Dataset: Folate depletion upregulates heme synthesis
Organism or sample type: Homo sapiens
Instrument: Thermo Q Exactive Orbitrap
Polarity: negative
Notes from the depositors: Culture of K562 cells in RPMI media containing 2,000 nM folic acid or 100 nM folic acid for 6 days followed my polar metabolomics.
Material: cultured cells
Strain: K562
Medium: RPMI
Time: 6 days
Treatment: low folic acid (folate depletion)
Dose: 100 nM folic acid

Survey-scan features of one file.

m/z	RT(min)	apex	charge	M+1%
218.067	8.62	2.6e5	-	-
194.985	8.62	2.6e5	-	-
240.015	8.62	2.5e5	-	-
243.014	8.62	1.4e5	-	-
132.868	8.62	1.3e5	-	-
72.993	8.62	1.3e5	-	-
181.014	8.62	1.2e5	-	-
299.060	8.62	9.8e4	-	-
420.069	8.62	9.5e4	-	-
270.037	8.62	9.5e4	-	-
256.010	8.62	9.4e4	-	-
308.099	8.66	6.3e5	1	11
255.014	8.66	1.2e5	-	-
364.118	8.66	1.2e5	-	-
231.051	8.66	1.1e5	-	-
173.009	8.66	1.0e5	-	-
284.089	8.66	8.7e4	-	-
439.148	8.70	4.8e5	1	19
130.051	8.70	3.7e5	-	-
131.035	8.70	2.3e5	-	-
219.070	8.70	1.3e5	-	-
74.025	8.70	9.5e4	-	-
475.075	8.70	9.4e4	-	-
408.032	8.70	8.6e4	-	-
261.077	8.70	8.6e4	-	-
357.049	8.71	3.2e5	1	8
261.061	8.73	2.3e5	-	-
664.119	8.73	1.9e5	1	20
326.051	8.73	1.6e5	-	-
183.030	8.73	1.5e5	-	-
73.029	8.73	1.4e5	-	-
391.065	8.73	1.3e5	1	23
334.991	8.73	1.2e5	-	-
188.056	8.73	1.0e5	-	-
130.087	8.73	8.1e4	-	-
196.025	8.77	4.5e5	1	9
262.074	8.77	3.7e5	1	15
302.051	8.77	3.1e5	-	-
228.015	8.77	1.2e5	-	-
135.039	8.77	1.2e5	-	-
235.057	8.77	1.1e5	-	-
249.109	8.77	1.0e5	-	-
468.104	8.77	9.9e4	-	-
200.020	8.77	8.0e4	-	-
365.090	8.77	7.7e4	-	-
292.072	8.79	7.4e5	-	-
267.025	8.79	7.1e5	1	14
294.069	8.79	2.4e5	-	-
237.061	8.80	6.8e5	-	-
392.133	8.80	5.0e5	1	11
382.550	8.80	4.8e5	-	-
143.108	8.80	4.1e5	-	-
226.048	8.80	2.7e5	-	-
294.082	8.80	2.0e5	-	-
328.116	8.80	1.7e5	-	-
227.020	8.80	1.7e5	-	-
112.051	8.80	1.6e5	-	-
141.019	8.80	1.6e5	-	-
182.993	8.80	1.5e5	-	-
367.048	8.80	1.4e5	-	-
152.996	8.80	1.3e5	-	-
114.056	8.80	1.1e5	-	-
78.959	8.80	1.1e5	-	-
214.036	8.80	1.0e5	-	-
352.078	8.80	1.0e5	-	-
382.088	8.80	1.0e5	-	-
254.697	8.80	1.0e5	-	-
254.030	8.80	8.8e4	-	-
383.052	8.80	7.9e4	-	-
248.973	8.80	7.9e4	-	-
349.061	8.80	7.7e4	-	-
319.030	8.82	2.4e5	-	-
516.120	8.82	1.2e5	-	-
442.123	8.84	3.1e5	1	21
88.040	8.84	2.7e5	-	-
244.046	8.84	2.2e5	-	-
766.112	8.84	2.1e5	-	-
291.035	8.84	2.1e5	-	-
115.076	8.84	1.9e5	-	-
411.095	8.84	1.4e5	1	11
207.051	8.84	1.3e5	-	-
222.062	8.84	1.1e5	-	-
330.046	8.84	1.1e5	-	-
310.114	8.84	8.9e4	-	-
436.159	8.84	8.5e4	-	-
185.045	8.84	7.9e4	-	-
536.100	8.86	3.0e5	1	18
369.084	8.86	1.7e5	-	-
177.040	8.87	5.6e5	-	-
494.095	8.87	5.4e5	1	19
338.078	8.87	4.9e5	-	-
258.061	8.87	2.8e5	-	-
295.012	8.87	2.5e5	-	-
314.025	8.87	2.0e5	-	-
100.985	8.87	2.0e5	-	-
417.096	8.87	1.3e5	-	-
289.020	8.87	1.3e5	-	-
96.977	8.87	1.2e5	-	-
243.062	8.87	1.1e5	-	-
242.979	8.87	1.1e5	-	-
